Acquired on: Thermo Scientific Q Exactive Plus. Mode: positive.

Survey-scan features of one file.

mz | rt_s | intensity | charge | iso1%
289.118 | 363 | 8.0e5 | 1 | 18
356.228 | 364 | 1.5e6 | 1 | 17
361.233 | 364 | 1.3e6 | 1 | 18
267.180 | 364 | 1.2e6 | 1 | 11
314.217 | 364 | 1.1e6 | 1 | 12
287.160 | 364 | 1.0e6 | 1 | 14
329.200 | 364 | 8.1e5 | - | -
485.203 | 366 | 1.6e6 | 1 | 27
416.212 | 366 | 1.4e6 | 1 | 15
296.170 | 366 | 1.3e6 | 1 | 12
335.184 | 366 | 8.3e5 | 2 | 36
444.244 | 366 | 6.1e5 | 1 | 24
265.143 | 366 | 2.2e6 | 1 | 15
341.217 | 366 | 1.2e6 | 1 | 15
298.186 | 367 | 1.0e6 | 1 | 13
386.275 | 367 | 6.5e5 | 1 | 20
88.076 | 368 | 2.8e6 | - | -
304.195 | 368 | 1.0e6 | - | -
609.297 | 369 | 6.2e5 | 1 | 29
492.301 | 370 | 1.1e6 | 1 | 23
411.222 | 370 | 8.7e5 | 1 | 21
202.139 | 371 | 2.1e6 | 2 | 22
437.235 | 371 | 1.3e6 | 1 | 20
302.150 | 372 | 4.5e6 | 1 | 16
279.170 | 372 | 1.7e6 | 1 | 18
311.170 | 372 | 1.2e6 | 1 | 15
373.718 | 373 | 1.1e6 | 2 | 37
159.044 | 373 | 6.1e5 | - | -
317.207 | 374 | 8.4e5 | 1 | 16
372.223 | 374 | 7.5e5 | 1 | 15
388.207 | 374 | 6.0e5 | 1 | 20
88.076 | 376 | 2.7e6 | - | -
460.239 | 378 | 1.2e6 | 1 | 21
330.202 | 378 | 6.1e5 | 1 | 14
474.291 | 379 | 3.6e6 | 1 | 22
429.233 | 379 | 2.4e6 | 1 | 19
480.234 | 379 | 2.0e6 | 1 | 25
323.160 | 379 | 6.2e5 | 1 | 18
450.244 | 380 | 3.6e6 | 1 | 21
342.176 | 381 | 5.0e6 | 1 | 14
370.207 | 381 | 1.3e6 | 1 | 16
232.155 | 384 | 1.5e6 | 1 | 12
88.076 | 385 | 2.8e6 | - | -
522.265 | 385 | 1.1e6 | 1 | 24
279.170 | 385 | 9.8e5 | 1 | 16
402.270 | 387 | 4.2e6 | 1 | 18
303.192 | 387 | 1.2e6 | 1 | 16
536.327 | 387 | 9.0e5 | 1 | 27
126.091 | 387 | 8.4e5 | 1 | 6
385.243 | 387 | 7.5e5 | 1 | 16
184.097 | 387 | 7.2e5 | - | -
542.288 | 388 | 1.9e6 | 2 | 54
610.395 | 388 | 1.4e6 | 1 | 41
358.244 | 388 | 1.3e6 | 1 | 15
448.342 | 388 | 6.1e5 | 1 | 33
449.203 | 389 | 6.1e5 | 1 | 25
355.196 | 389 | 1.2e6 | 1 | 11
481.262 | 389 | 1.1e6 | 1 | 23
328.233 | 389 | 1.1e6 | - | -
455.248 | 389 | 8.2e5 | 1 | 23
312.202 | 389 | 7.7e5 | - | -
332.218 | 389 | 7.6e5 | 1 | 15
311.206 | 389 | 6.4e5 | - | -
131.085 | 391 | 1.8e6 | 1 | 10
191.107 | 391 | 1.4e6 | 1 | 12
249.110 | 391 | 7.7e5 | 1 | 13
272.186 | 392 | 1.2e6 | 1 | 15
227.128 | 393 | 4.5e6 | 1 | 13
342.212 | 394 | 1.4e6 | 1 | 15
303.170 | 396 | 7.9e5 | 1 | 18
518.317 | 397 | 2.4e6 | 1 | 24
473.259 | 397 | 2.2e6 | 1 | 22
231.171 | 397 | 1.5e6 | 1 | 10
504.265 | 397 | 1.5e6 | 1 | 22
177.055 | 397 | 6.8e5 | 1 | 12
369.118 | 397 | 6.2e5 | 1 | 20
405.223 | 399 | 2.7e6 | 1 | 19
814.458 | 399 | 6.2e5 | 1 | 45
644.320 | 400 | 2.0e6 | 2 | 61
593.285 | 400 | 7.1e5 | 1 | 29
580.354 | 402 | 8.0e5 | 1 | 27
279.170 | 402 | 3.9e6 | 1 | 16
441.223 | 403 | 3.9e6 | 1 | 24
522.265 | 404 | 4.8e6 | 1 | 26
446.296 | 405 | 3.0e6 | 1 | 22
548.363 | 405 | 4.0e6 | 1 | 27
525.288 | 405 | 1.1e6 | 1 | 25
295.102 | 406 | 3.0e6 | 1 | 10
448.342 | 406 | 2.3e6 | 1 | 26
386.202 | 406 | 2.0e6 | 1 | 17
544.765 | 406 | 9.4e5 | 2 | 48
1066.542 | 406 | 8.1e5 | 1 | 63
556.303 | 406 | 6.7e5 | 2 | 50
494.787 | 407 | 6.7e5 | 2 | 57
381.249 | 409 | 1.8e6 | 1 | 19
402.270 | 409 | 9.8e5 | 1 | 19
211.133 | 410 | 1.1e6 | 1 | 11
372.259 | 411 | 1.4e6 | 1 | 17
399.222 | 412 | 9.4e5 | 1 | 15
323.160 | 413 | 2.9e6 | 1 | 17
517.285 | 413 | 2.0e6 | 1 | 26
562.343 | 413 | 1.8e6 | 1 | 29
548.291 | 413 | 1.4e6 | 1 | 23
376.187 | 414 | 2.8e6 | 1 | 19
186.113 | 414 | 6.2e5 | - | -
182.081 | 414 | 6.2e5 | 1 | 10
542.270 | 415 | 2.7e6 | 1 | 28
281.196 | 415 | 7.4e5 | 1 | 12
624.380 | 415 | 6.4e5 | 1 | 29
312.202 | 416 | 6.4e5 | 1 | 12
546.259 | 416 | 2.1e6 | 1 | 27
386.238 | 417 | 1.1e6 | 1 | 17
268.658 | 417 | 8.4e5 | 2 | 27
478.276 | 419 | 4.4e6 | 1 | 24
592.390 | 420 | 3.0e6 | 1 | 30
569.314 | 420 | 1.2e6 | 1 | 23
690.337 | 420 | 7.3e5 | - | -
542.288 | 421 | 3.5e6 | 2 | 54
610.394 | 421 | 2.8e6 | 1 | 35
490.322 | 421 | 1.9e6 | 1 | 25
227.091 | 421 | 1.9e6 | 1 | 12
295.102 | 421 | 1.5e6 | 1 | 13
448.342 | 421 | 1.0e6 | 1 | 31
111.080 | 422 | 8.4e5 | 1 | 8
480.234 | 425 | 2.1e6 | 1 | 23
599.197 | 425 | 1.6e6 | 1 | 29
199.108 | 426 | 7.8e5 | 1 | 11
446.296 | 427 | 8.5e5 | 1 | 22
561.312 | 427 | 2.0e6 | 1 | 27
606.369 | 427 | 1.1e6 | 1 | 28
430.228 | 427 | 7.0e5 | 1 | 19
313.155 | 427 | 6.3e5 | 1 | 20
592.317 | 428 | 1.4e6 | 1 | 26
208.097 | 428 | 6.5e5 | 1 | 10
402.223 | 430 | 1.6e6 | 1 | 18
416.285 | 430 | 1.1e6 | 1 | 20
235.108 | 431 | 2.1e6 | 1 | 14
443.249 | 431 | 8.1e5 | 1 | 18
240.159 | 431 | 1.3e6 | 1 | 15
295.102 | 432 | 6.8e5 | - | -
644.319 | 433 | 1.5e6 | 2 | 66
814.458 | 433 | 6.0e5 | 1 | 44
313.209 | 433 | 3.0e6 | 2 | 26
636.416 | 433 | 2.4e6 | 1 | 29
317.207 | 433 | 2.3e6 | 1 | 15
613.340 | 433 | 9.2e5 | 1 | 27
193.049 | 433 | 8.5e5 | - | -
470.261 | 435 | 6.6e5 | 1 | 21
534.348 | 436 | 1.4e6 | 1 | 23
430.264 | 437 | 1.0e6 | 1 | 20
210.112 | 437 | 6.7e5 | - | -
474.254 | 437 | 6.6e5 | 1 | 22
422.228 | 437 | 8.1e5 | 1 | 20
342.249 | 437 | 7.7e5 | 1 | 18
650.395 | 437 | 6.6e5 | 1 | 34
320.199 | 438 | 1.4e6 | 2 | 24
311.686 | 438 | 1.0e6 | 2 | 31
462.234 | 438 | 8.8e5 | 1 | 25
303.172 | 438 | 8.0e5 | 2 | 29
337.176 | 439 | 2.0e6 | 1 | 16
307.165 | 439 | 7.7e5 | 1 | 16
365.233 | 440 | 8.9e5 | 2 | 39
605.337 | 441 | 1.4e6 | 1 | 28
325.082 | 441 | 6.6e5 | 1 | 15
636.344 | 442 | 1.3e6 | 1 | 30
358.233 | 443 | 1.5e6 | 1 | 14
318.182 | 443 | 1.0e6 | 1 | 17
490.322 | 443 | 9.2e5 | 1 | 23
97.028 | 444 | 9.9e5 | - | -
115.039 | 444 | 7.5e5 | - | -
457.155 | 444 | 6.9e5 | - | -
85.029 | 444 | 6.0e5 | - | -
646.797 | 444 | 6.0e5 | 2 | 59
356.228 | 445 | 9.7e5 | - | -
657.366 | 445 | 7.8e5 | 1 | 31
534.290 | 445 | 6.5e5 | 2 | 57
635.384 | 445 | 4.2e6 | 1 | 30
680.442 | 445 | 1.9e6 | 1 | 33
349.238 | 445 | 7.0e5 | 2 | 29
316.181 | 446 | 1.1e6 | 2 | 32
460.311 | 446 | 8.2e5 | - | -
469.130 | 447 | 9.5e5 | 1 | 20
487.275 | 447 | 7.1e5 | 1 | 26
578.374 | 449 | 1.0e6 | 1 | 27
251.185 | 450 | 2.9e6 | 1 | 12
131.086 | 450 | 6.1e5 | - | -
245.186 | 451 | 1.6e6 | 1 | 11
387.246 | 451 | 9.9e5 | 2 | 36
333.699 | 453 | 4.1e6 | 2 | 31
325.186 | 453 | 2.5e6 | 2 | 32
649.364 | 453 | 7.3e5 | 1 | 31
694.421 | 453 | 6.4e5 | 1 | 31
474.291 | 454 | 8.2e5 | 1 | 24
307.165 | 454 | 8.1e5 | 1 | 18
518.280 | 454 | 6.6e5 | 1 | 22
680.370 | 454 | 1.3e6 | 1 | 32
258.170 | 455 | 8.2e5 | - | -
270.170 | 455 | 6.3e5 | - | -
376.187 | 456 | 1.5e6 | 1 | 21
636.322 | 456 | 7.1e5 | 2 | 63
